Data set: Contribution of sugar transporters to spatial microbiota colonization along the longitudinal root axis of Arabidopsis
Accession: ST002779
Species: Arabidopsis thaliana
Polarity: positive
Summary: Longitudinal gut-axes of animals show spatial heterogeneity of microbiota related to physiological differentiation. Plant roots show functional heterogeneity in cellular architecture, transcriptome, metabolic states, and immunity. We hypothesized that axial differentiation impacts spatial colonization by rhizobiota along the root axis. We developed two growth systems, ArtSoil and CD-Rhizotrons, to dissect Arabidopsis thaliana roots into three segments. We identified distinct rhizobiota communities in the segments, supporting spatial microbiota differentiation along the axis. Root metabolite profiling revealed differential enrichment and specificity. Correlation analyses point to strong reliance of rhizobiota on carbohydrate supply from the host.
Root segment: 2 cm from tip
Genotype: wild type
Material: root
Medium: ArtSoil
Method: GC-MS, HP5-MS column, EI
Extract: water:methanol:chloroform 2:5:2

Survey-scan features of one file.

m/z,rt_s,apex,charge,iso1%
392.164,794,6.0e3,1,34
302.116,794,4.0e3,1,30
130.065,794,2.1e3,-,-
295.074,795,8.6e3,1,24
279.044,795,3.7e3,-,-
217.067,797,5.8e3,-,-
205.101,797,3.0e3,-,-
117.032,798,2.9e3,-,-
126.013,798,2.0e3,-,-
117.069,798,8.4e3,-,-
116.062,798,3.6e3,-,-
101.039,798,2.9e3,-,-
259.111,802,2.3e3,-,-
349.158,802,2.2e3,1,31
86.038,802,2.5e3,-,-
229.082,802,4.5e3,1,20
86.005,802,4.3e3,-,-
111.034,802,2.3e3,-,-
84.025,803,1.2e4,-,-
157.057,803,1.2e4,-,-
198.048,803,1.0e4,-,-
155.042,803,9.7e3,-,-
101.053,803,8.4e3,-,-
214.079,803,7.9e3,-,-
130.051,803,7.4e3,-,-
72.037,803,6.3e3,-,-
71.989,803,5.6e3,-,-
226.077,803,5.3e3,-,-
174.070,803,5.2e3,-,-
356.142,803,4.9e3,-,-
242.082,803,4.8e3,-,-
141.035,803,4.7e3,1,18
158.047,803,4.0e3,-,-
85.026,803,2.9e3,-,-
71.007,803,2.9e3,-,-
172.190,803,2.9e3,-,-
199.059,803,2.6e3,-,-
215.087,803,2.5e3,-,-
355.134,803,2.4e3,-,-
182.051,803,2.3e3,-,-
98.030,803,2.3e3,-,-
228.071,803,2.1e3,-,-
257.096,803,2.1e3,-,-
70.017,803,2.1e3,-,-
127.024,803,4.1e3,-,-
102.050,803,3.9e3,-,-
69.975,803,3.6e3,-,-
213.104,803,2.8e3,-,-
185.087,803,2.7e3,-,-
169.043,803,2.3e3,-,-
212.100,803,2.2e3,-,-
175.063,803,2.2e3,-,-
227.069,803,2.1e3,-,-
305.133,803,2.1e3,-,-
333.128,803,1.7e4,1,35
305.128,803,2.8e3,-,-
205.102,803,7.2e3,1,22
103.054,803,7.0e3,1,16
307.148,803,6.6e3,1,29
319.146,803,3.7e3,1,34
393.166,803,3.2e3,-,-
143.049,803,3.1e3,-,-
277.139,803,2.4e3,-,-
511.207,803,2.3e3,1,48
117.036,804,4.6e3,-,-
394.173,804,3.8e3,-,-
445.137,804,4.9e3,1,36
101.040,804,3.1e3,-,-
387.133,804,2.3e3,1,35
357.105,805,1.8e4,1,31
315.094,805,6.4e3,-,-
370.111,805,3.7e3,1,30
276.104,806,2.4e3,-,-
273.136,806,8.2e3,-,-
392.164,806,7.6e3,-,-
227.130,806,5.3e3,-,-
132.069,806,3.7e3,-,-
146.083,806,3.4e3,-,-
90.071,806,3.2e3,-,-
228.120,806,2.6e3,-,-
157.193,806,2.6e3,-,-
167.060,806,2.5e3,-,-
60.029,806,2.5e3,-,-
275.121,806,2.3e3,-,-
126.014,806,2.0e3,-,-
128.083,806,1.7e4,-,-
116.051,806,1.6e4,-,-
145.088,806,1.3e4,-,-
130.064,806,1.2e4,-,-
230.105,806,1.2e4,-,-
100.055,806,1.2e4,-,-
114.070,806,1.1e4,-,-
83.058,806,1.0e4,-,-
362.177,806,9.9e3,1,34
142.064,806,9.9e3,-,-
301.151,806,9.0e3,-,-
84.043,806,8.9e3,-,-
188.088,806,8.6e3,-,-
140.056,806,7.0e3,-,-
132.031,806,6.6e3,-,-
272.128,806,5.6e3,-,-
112.055,806,5.3e3,-,-
115.043,806,5.2e3,-,-
126.069,806,4.0e3,-,-
172.075,806,3.6e3,-,-
174.104,806,3.4e3,-,-
86.041,806,2.5e3,-,-
213.083,806,2.4e3,-,-
211.102,806,2.1e3,-,-
274.134,806,2.1e3,-,-
98.041,806,2.3e3,-,-
214.076,806,2.2e3,-,-
308.949,806,2.0e3,-,-
72.037,807,6.2e3,-,-
61.010,807,5.9e3,-,-
85.044,807,2.3e3,-,-
154.073,807,2.1e3,-,-
117.035,807,1.0e4,-,-
134.040,807,4.0e3,-,-
183.049,807,2.4e3,-,-
220.078,807,1.5e4,-,-
243.102,807,1.4e4,-,-
113.040,807,1.2e4,-,-
317.135,807,1.2e4,-,-
221.079,807,1.2e4,1,24
331.140,807,9.1e3,-,-
103.054,807,8.3e3,-,-
159.063,807,7.1e3,-,-
319.132,807,7.0e3,1,35
207.029,807,6.7e3,-,-
151.034,807,6.7e3,-,-
360.151,807,6.7e3,-,-
89.040,807,6.4e3,1,13
291.118,807,6.1e3,-,-
205.097,807,6.1e3,-,-
270.102,807,4.0e3,-,-
175.059,807,3.7e3,-,-
118.996,807,3.6e3,-,-
103.013,807,3.4e3,-,-
141.062,807,3.3e3,-,-
153.069,807,2.2e3,-,-
241.093,807,2.0e3,-,-
345.129,807,1.3e4,-,-
163.059,807,1.3e4,1,14
318.140,807,1.2e4,-,-
231.085,807,9.6e3,-,-
189.078,807,9.2e3,1,22
150.047,807,8.9e3,-,-
255.081,807,8.4e3,-,-
435.176,807,7.4e3,1,39
215.086,807,6.9e3,-,-
81.033,807,6.0e3,-,-
271.110,807,6.0e3,-,-
99.028,807,5.4e3,-,-
101.039,807,5.4e3,-,-
177.070,807,5.4e3,-,-
332.147,807,4.2e3,-,-
127.051,807,3.8e3,-,-
111.025,807,3.6e3,-,-
91.053,807,3.5e3,-,-
119.030,807,3.0e3,-,-
361.151,807,2.7e3,-,-
242.107,807,2.5e3,-,-
109.029,807,2.3e3,-,-
67.053,807,2.3e3,-,-
253.010,807,1.0e4,1,25
331.136,807,8.0e3,-,-
127.023,807,3.9e3,-,-
309.126,807,3.3e3,-,-
333.139,807,2.0e3,-,-
69.067,809,2.2e3,-,-
277.140,809,2.0e3,1,28
189.074,810,5.0e3,-,-
307.147,810,3.0e3,1,30
333.128,810,4.1e3,1,35
257.098,813,2.3e3,-,-
218.098,813,3.4e3,-,-
189.079,813,2.0e3,-,-
217.090,813,1.3e4,-,-
204.094,813,4.0e3,-,-
117.064,813,3.0e3,-,-
133.012,813,2.8e3,-,-
124.085,813,2.4e3,-,-
104.024,813,2.3e3,-,-
81.067,813,2.0e3,-,-
310.096,813,2.0e3,-,-
317.151,814,1.3e4,1,27
129.035,814,6.7e3,-,-
201.124,814,6.3e3,1,16
251.085,814,6.1e3,-,-
117.033,814,5.3e3,-,-
103.015,814,4.7e3,-,-
152.079,814,3.9e3,-,-
83.083,814,3.5e3,-,-
171.075,814,2.9e3,-,-
67.052,814,2.2e3,-,-
103.050,814,2.3e3,-,-
150.046,814,2.2e3,-,-
292.125,814,2.8e3,-,-
299.064,814,6.1e3,1,26
